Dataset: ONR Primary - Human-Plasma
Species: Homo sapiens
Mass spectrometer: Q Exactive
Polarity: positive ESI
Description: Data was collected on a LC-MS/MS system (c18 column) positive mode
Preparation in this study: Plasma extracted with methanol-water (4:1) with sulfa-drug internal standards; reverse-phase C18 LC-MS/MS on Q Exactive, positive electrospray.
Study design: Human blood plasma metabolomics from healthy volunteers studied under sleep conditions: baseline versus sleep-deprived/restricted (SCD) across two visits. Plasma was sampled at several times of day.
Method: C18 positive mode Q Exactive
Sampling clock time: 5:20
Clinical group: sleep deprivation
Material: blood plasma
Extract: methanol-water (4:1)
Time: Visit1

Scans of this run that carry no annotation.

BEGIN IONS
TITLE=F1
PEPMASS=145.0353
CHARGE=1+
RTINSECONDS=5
56.965 2
84.960 36
97.008 8
102.970 10
120.981 6
121.966 7
122.019 100
126.955 1
140.097 1
END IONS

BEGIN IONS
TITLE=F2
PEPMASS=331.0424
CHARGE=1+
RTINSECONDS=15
56.965 35
80.948 89
82.945 67
96.922 100
98.919 40
125.107 7
128.002 5
134.019 8
140.068 17
142.018 5
144.034 4
164.023 6
197.060 6
199.076 8
214.057 6
225.055 49
243.065 67
261.074 8
269.044 37
271.026 5
287.055 74
305.065 25
END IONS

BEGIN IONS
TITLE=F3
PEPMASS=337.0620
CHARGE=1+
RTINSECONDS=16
62.982 4
80.948 3
132.003 19
138.053 8
146.019 6
160.034 5
162.050 2
164.029 4
175.045 10
178.009 5
182.042 2
189.061 2
203.077 15
204.024 31
217.056 7
221.053 2
221.087 5
233.051 6
247.066 7
261.046 4
279.056 18
337.062 100
END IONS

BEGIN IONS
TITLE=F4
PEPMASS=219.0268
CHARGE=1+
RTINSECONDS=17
62.982 8
80.948 4
82.945 100
84.960 1
85.028 9
86.993 5
87.977 2
90.977 26
98.919 1
98.975 5
116.986 6
130.122 2
134.996 3
159.051 43
162.050 3
177.061 26
202.056 2
END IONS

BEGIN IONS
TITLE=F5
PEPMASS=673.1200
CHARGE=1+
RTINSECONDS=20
80.948 1
132.003 4
175.045 1
182.043 1
199.991 9
203.076 5
204.023 9
217.055 2
221.087 2
225.242 1
247.067 2
269.048 1
279.057 5
315.079 62
316.084 1
337.062 100
338.064 4
359.047 2
381.026 35
446.092 1
575.261 1
673.113 2
END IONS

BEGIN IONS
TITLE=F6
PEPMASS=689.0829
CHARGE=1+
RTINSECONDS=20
182.044 3
257.074 2
315.080 100
316.084 3
337.061 2
353.036 17
396.993 11
END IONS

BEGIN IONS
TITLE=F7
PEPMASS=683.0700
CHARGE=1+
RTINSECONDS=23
215.219 5
250.162 5
315.079 100
316.083 9
325.868 5
354.798 6
390.983 30
408.986 23
513.358 5
END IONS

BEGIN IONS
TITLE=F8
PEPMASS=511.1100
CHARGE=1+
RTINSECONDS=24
56.965 5
225.055 14
243.065 23
261.076 3
262.076 3
269.045 10
283.139 3
287.054 39
305.065 16
331.045 100
332.048 3
349.056 4
349.785 3
END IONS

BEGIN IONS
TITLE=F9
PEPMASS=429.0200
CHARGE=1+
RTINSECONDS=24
56.965 8
91.912 3
121.089 2
181.064 2
199.075 8
200.022 2
201.054 2
217.086 3
225.054 23
231.066 2
243.065 35
251.035 2
259.853 2
261.075 9
269.044 16
287.054 52
288.055 2
305.065 24
331.044 100
332.048 6
349.055 4
END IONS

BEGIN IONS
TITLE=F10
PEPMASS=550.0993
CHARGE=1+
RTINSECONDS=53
108.930 3
112.099 3
144.080 3
145.100 3
146.060 16
175.896 3
188.071 100
189.074 5
205.097 25
288.989 3
302.021 4
END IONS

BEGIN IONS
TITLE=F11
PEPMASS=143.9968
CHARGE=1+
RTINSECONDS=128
56.965 2
71.952 1
78.997 2
84.960 100
97.008 13
102.970 26
120.023 40
120.981 12
121.967 1
122.019 36
134.013 1
143.997 1
END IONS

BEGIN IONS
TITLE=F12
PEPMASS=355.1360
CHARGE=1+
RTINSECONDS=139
51.013 5
73.920 6
102.972 7
103.039 7
107.851 7
190.122 41
355.136 100
END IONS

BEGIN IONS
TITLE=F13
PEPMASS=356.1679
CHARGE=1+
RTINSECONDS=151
134.914 3
162.090 3
192.089 4
212.985 4
287.227 4
353.054 4
356.170 100
END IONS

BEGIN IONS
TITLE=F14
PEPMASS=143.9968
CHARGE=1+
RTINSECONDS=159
56.965 3
60.958 1
71.952 1
78.997 1
84.960 100
88.023 3
97.008 15
102.013 3
102.970 26
120.024 45
120.981 12
121.027 1
121.966 1
122.019 42
125.986 1
134.012 1
138.991 1
END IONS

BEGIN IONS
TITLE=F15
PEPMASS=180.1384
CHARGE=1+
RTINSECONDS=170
56.965 37
72.937 2
97.991 19
113.964 3
116.002 24
116.972 17
131.974 2
134.012 25
139.988 4
140.068 3
153.070 8
155.975 3
156.969 3
165.070 20
166.078 77
180.138 100
END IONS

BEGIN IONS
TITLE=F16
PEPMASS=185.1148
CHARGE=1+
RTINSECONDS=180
66.909 2
82.988 3
84.960 100
102.970 17
120.980 6
134.012 5
138.825 3
143.997 13
162.007 18
185.115 48
END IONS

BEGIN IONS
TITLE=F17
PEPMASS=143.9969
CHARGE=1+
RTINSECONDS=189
56.965 5
60.958 1
78.997 1
79.018 4
84.960 100
88.023 4
97.008 13
102.013 1
102.970 22
116.002 1
120.024 42
120.981 13
121.027 1
121.966 2
122.019 48
END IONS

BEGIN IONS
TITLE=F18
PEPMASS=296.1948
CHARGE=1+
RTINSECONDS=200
53.081 5
57.943 5
84.960 8
89.877 6
204.934 10
232.928 81
236.162 100
243.725 6
250.938 59
END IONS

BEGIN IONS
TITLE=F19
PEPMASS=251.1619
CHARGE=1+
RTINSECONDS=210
121.141 5
166.042 6
177.120 6
251.161 100
END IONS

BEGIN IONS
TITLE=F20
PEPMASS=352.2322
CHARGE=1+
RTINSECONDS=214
53.071 4
249.194 32
292.199 100
297.918 7
352.232 94
END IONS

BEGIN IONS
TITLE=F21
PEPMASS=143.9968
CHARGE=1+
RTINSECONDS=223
56.965 5
60.958 2
78.997 2
79.018 6
84.960 100
88.023 1
91.913 1
97.007 15
102.013 2
102.970 26
120.023 47
120.980 13
121.027 1
121.966 5
122.019 59
134.012 2
END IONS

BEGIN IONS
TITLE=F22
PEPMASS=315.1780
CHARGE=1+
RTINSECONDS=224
80.948 2
143.826 2
154.106 2
242.254 2
315.177 100
END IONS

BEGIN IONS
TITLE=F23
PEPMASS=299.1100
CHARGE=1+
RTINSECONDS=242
50.037 16
91.912 37
112.099 23
211.103 25
271.143 100
299.108 44
END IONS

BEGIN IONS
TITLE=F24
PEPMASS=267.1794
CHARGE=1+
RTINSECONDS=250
53.970 6
118.980 6
205.120 7
207.147 26
215.056 7
223.133 11
225.112 56
249.112 27
267.178 100
END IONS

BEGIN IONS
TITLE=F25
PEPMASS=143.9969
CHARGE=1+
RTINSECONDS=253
56.965 2
60.958 2
78.997 1
79.018 12
84.960 100
88.023 11
97.008 12
102.013 1
102.970 26
116.002 2
120.023 29
120.981 9
121.966 7
122.019 52
134.012 4
143.996 1
END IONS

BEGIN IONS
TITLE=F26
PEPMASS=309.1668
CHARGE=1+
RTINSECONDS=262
54.962 16
69.931 19
80.948 23
91.911 17
262.215 47
290.211 93
309.166 100
END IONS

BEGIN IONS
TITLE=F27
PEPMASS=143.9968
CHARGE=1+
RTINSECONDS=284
56.965 7
60.958 3
60.963 2
62.929 6
70.013 2
73.029 3
79.018 28
84.960 100
85.039 1
88.023 26
91.909 1
97.008 12
102.091 1
102.970 28
103.955 3
120.024 34
120.965 2
120.981 13
121.966 41
122.019 69
END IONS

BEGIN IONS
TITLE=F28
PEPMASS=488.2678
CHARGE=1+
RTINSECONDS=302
68.919 5
76.043 6
85.035 6
91.913 7
244.939 8
251.840 6
318.118 7
374.696 7
426.271 8
444.278 13
470.257 9
488.269 100
END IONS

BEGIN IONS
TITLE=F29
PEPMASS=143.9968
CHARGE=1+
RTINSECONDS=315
56.965 9
60.958 7
61.928 2
62.929 16
70.013 4
79.018 63
84.960 100
85.029 2
88.023 37
97.008 10
97.028 4
102.970 28
103.955 9
116.972 2
120.024 27
120.965 12
120.981 14
121.966 91
122.019 67
134.013 3
END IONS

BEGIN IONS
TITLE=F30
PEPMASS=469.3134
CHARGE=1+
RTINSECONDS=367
51.069 5
58.040 6
69.061 6
176.964 7
276.969 7
287.116 7
452.315 7
469.314 100
END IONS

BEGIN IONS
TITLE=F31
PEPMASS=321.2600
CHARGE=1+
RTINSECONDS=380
122.166 33
160.000 26
321.263 100
END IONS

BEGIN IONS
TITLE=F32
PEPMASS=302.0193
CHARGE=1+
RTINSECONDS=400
70.066 25
72.937 9
84.960 3
90.948 9
97.076 3
99.092 4
99.948 8
111.092 4
112.099 100
113.964 3
114.935 4
115.979 3
116.951 10
125.961 5
130.967 3
132.946 4
148.976 3
156.090 3
157.006 11
212.025 4
243.006 5
302.019 11
END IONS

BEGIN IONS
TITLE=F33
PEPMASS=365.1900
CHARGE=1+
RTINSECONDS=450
70.958 4
136.949 4
279.103 16
281.119 31
283.134 5
287.796 4
297.115 6
299.129 36
301.145 97
319.156 100
337.167 14
342.171 4
END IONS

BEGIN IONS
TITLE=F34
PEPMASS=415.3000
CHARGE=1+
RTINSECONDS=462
57.940 4
66.980 4
119.085 26
263.235 10
319.036 6
376.319 100
377.322 41
378.326 24
END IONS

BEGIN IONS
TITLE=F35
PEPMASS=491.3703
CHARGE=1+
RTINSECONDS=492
57.070 43
77.969 37
80.948 8
211.070 38
243.042 8
268.141 27
269.148 29
491.370 100
END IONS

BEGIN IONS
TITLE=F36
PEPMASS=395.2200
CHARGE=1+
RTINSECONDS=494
116.972 50
116.984 25
131.000 28
145.016 24
157.016 17
158.995 32
173.011 61
174.990 89
177.006 44
181.053 16
185.011 23
187.026 19
189.006 83
191.021 17
195.068 18
199.027 20
203.021 38
209.083 23
313.167 31
330.181 30
331.178 100
349.188 66
END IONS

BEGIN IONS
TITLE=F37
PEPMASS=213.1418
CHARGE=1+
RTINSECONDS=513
67.034 1
88.076 10
90.903 8
121.957 2
124.077 2
129.048 6
131.930 37
133.087 2
145.043 8
148.944 8
149.940 100
156.999 2
167.951 7
172.956 7
195.132 2
213.142 22
END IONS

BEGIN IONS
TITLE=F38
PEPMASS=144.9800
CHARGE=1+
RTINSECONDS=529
62.929 18
103.955 11
120.965 3
121.966 100
144.982 4
END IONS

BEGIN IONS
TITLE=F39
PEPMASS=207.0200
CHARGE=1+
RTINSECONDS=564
55.056 1
74.884 1
75.940 1
108.893 2
115.964 100
116.972 7
124.087 3
133.974 43
156.991 3
165.113 7
165.991 6
166.097 2
184.001 13
END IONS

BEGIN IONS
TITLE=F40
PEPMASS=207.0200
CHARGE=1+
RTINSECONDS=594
102.956 1
115.964 100
116.972 5
133.975 38
138.980 2
142.975 1
156.991 6
165.991 9
184.002 13
END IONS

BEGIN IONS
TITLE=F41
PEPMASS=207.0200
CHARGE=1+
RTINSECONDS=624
84.946 2
115.964 100
116.972 6
133.975 35
142.975 2
156.991 4
165.991 6
184.001 11
END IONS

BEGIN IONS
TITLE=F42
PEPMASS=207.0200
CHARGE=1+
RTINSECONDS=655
115.964 100
116.972 5
133.975 38
138.980 2
156.991 4
165.991 7
184.001 13
END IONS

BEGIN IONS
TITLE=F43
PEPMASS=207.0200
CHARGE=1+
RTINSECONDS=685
115.964 100
116.972 5
133.975 39
156.990 4
165.991 7
184.001 11
END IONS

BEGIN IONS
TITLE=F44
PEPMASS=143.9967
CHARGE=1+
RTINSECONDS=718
56.965 17
60.958 9
61.928 5
62.929 11
70.013 11
79.018 88
81.014 3
84.960 100
88.023 61
97.007 5
97.029 3
102.970 27
103.955 7
116.972 7
118.968 4
119.967 5
120.023 8
120.965 29
120.980 13
121.966 66
122.019 26
134.012 4
END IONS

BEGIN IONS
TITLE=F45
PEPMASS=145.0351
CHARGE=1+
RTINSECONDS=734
62.929 9
84.960 24
97.008 9
102.970 6
103.955 4
104.009 2
120.981 3
121.966 44
122.019 100
145.035 1
END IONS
